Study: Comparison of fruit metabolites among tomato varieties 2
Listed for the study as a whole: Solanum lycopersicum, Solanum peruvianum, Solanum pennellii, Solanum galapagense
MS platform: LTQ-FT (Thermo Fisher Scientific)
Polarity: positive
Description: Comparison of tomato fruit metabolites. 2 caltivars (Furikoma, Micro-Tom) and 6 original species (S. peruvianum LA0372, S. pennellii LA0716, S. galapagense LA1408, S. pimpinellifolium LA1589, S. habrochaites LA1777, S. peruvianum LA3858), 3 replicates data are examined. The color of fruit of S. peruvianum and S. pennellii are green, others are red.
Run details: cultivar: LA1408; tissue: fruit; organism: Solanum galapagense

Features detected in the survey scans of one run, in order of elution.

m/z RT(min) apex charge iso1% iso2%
143.060 50.91 6.2e3 - - -
810.938 50.94 9.9e3 - - -
1123.609 50.94 6.8e3 - - -
1118.690 50.94 6.8e3 - - -
235.185 50.94 6.1e3 - - -
540.956 50.94 5.0e3 - - -
381.036 50.97 2.5e4 - - -
380.042 50.97 1.0e4 - - -
236.186 50.97 1.0e4 - - -
236.178 50.97 6.4e3 - - -
768.557 51.00 1.8e4 - - -
716.526 51.03 1.1e4 - - -
610.296 51.03 9.7e3 - - -
380.043 51.03 7.1e3 - - -
539.619 51.06 1.3e4 - - -
379.035 51.06 1.3e4 - - -
796.552 51.06 1.2e4 - - -
553.597 51.06 1.1e4 - - -
381.036 51.09 2.7e4 - - -
818.416 51.09 1.4e4 - - -
269.812 51.09 8.7e3 - - -
741.529 51.12 1.2e4 - - -
541.283 51.15 2.7e4 - - -
215.850 51.15 9.7e3 - - -
352.321 51.19 1.2e4 - - -
541.616 51.22 8.3e3 - - -
376.049 51.22 5.0e3 - - -
610.305 51.28 6.1e3 - - -
716.570 51.31 6.9e3 - - -
714.523 51.34 7.0e3 - - -
810.436 51.37 1.0e4 - - -
759.574 51.37 8.7e3 - - -
769.559 51.37 5.5e3 - - -
772.588 51.40 3.1e4 - - -
308.001 51.40 2.5e4 - - -
673.482 51.40 1.3e4 - - -
714.492 51.40 1.3e4 - - -
311.995 51.40 1.2e4 - - -
784.619 51.40 6.9e3 - - -
376.023 51.40 6.7e3 - - -
796.552 51.43 8.3e3 - - -
714.509 51.46 8.8e4 1 37 -
611.277 51.46 8.9e3 - - -
1132.744 51.52 8.1e3 - - -
309.998 51.55 2.6e4 - - -
1124.723 51.55 5.5e3 - - -
1101.661 51.58 1.0e4 - - -
714.492 51.61 8.0e3 - - -
1140.619 51.64 1.1e4 - - -
1103.706 51.64 1.1e4 - - -
716.517 51.64 8.8e3 - - -
379.030 51.64 6.6e3 - - -
359.749 51.67 1.3e4 - - -
760.588 51.70 8.5e3 - - -
1118.684 51.73 8.3e3 - - -
956.588 51.76 7.9e3 - - -
615.488 51.80 1.5e4 - - -
143.061 51.83 5.3e3 - - -
377.033 51.86 5.4e3 - - -
311.995 51.89 1.1e4 - - -
777.534 51.89 8.4e3 - - -
777.555 51.91 6.7e4 1 36 -
939.609 51.91 3.6e4 1 57 -
381.036 51.91 2.8e4 - - -
489.281 51.91 2.7e4 2 40 -
1141.664 51.91 2.3e4 - - -
1159.759 51.91 1.4e4 - - -
816.579 51.91 1.3e4 - - -
237.187 51.91 6.6e3 - - -
540.621 51.91 5.7e3 - - -
1102.665 51.97 9.0e3 - - -
235.185 51.97 8.1e3 - - -
773.594 52.00 1.4e4 - - -
609.311 52.00 1.0e4 - - -
956.635 52.03 9.1e4 1 46 -
610.274 52.03 6.1e4 1 10 -
1140.662 52.03 5.8e4 - - -
309.998 52.03 3.6e4 - - -
780.558 52.03 2.1e4 - - -
782.572 52.03 1.7e4 - - -
540.938 52.03 1.2e4 - - -
1096.879 52.03 1.1e4 - - -
223.398 52.03 9.0e3 - - -
609.292 52.06 7.0e4 1 27 91
308.001 52.06 3.3e4 - - -
609.300 52.06 2.6e4 1 40 -
607.267 52.06 2.0e4 - - -
539.619 52.06 1.6e4 - - -
379.035 52.06 1.5e4 - - -
617.507 52.06 9.7e3 - - -
609.241 52.06 9.1e3 - - -
381.036 52.09 2.9e4 - - -
961.592 52.09 1.6e4 - - -
758.574 52.09 1.3e4 - - -
359.751 52.09 1.1e4 - - -
958.581 52.09 1.0e4 - - -
376.050 52.09 6.9e3 - - -
469.355 52.12 3.7e4 1 43 -
781.561 52.12 1.1e4 - - -
810.883 52.12 8.5e3 - - -
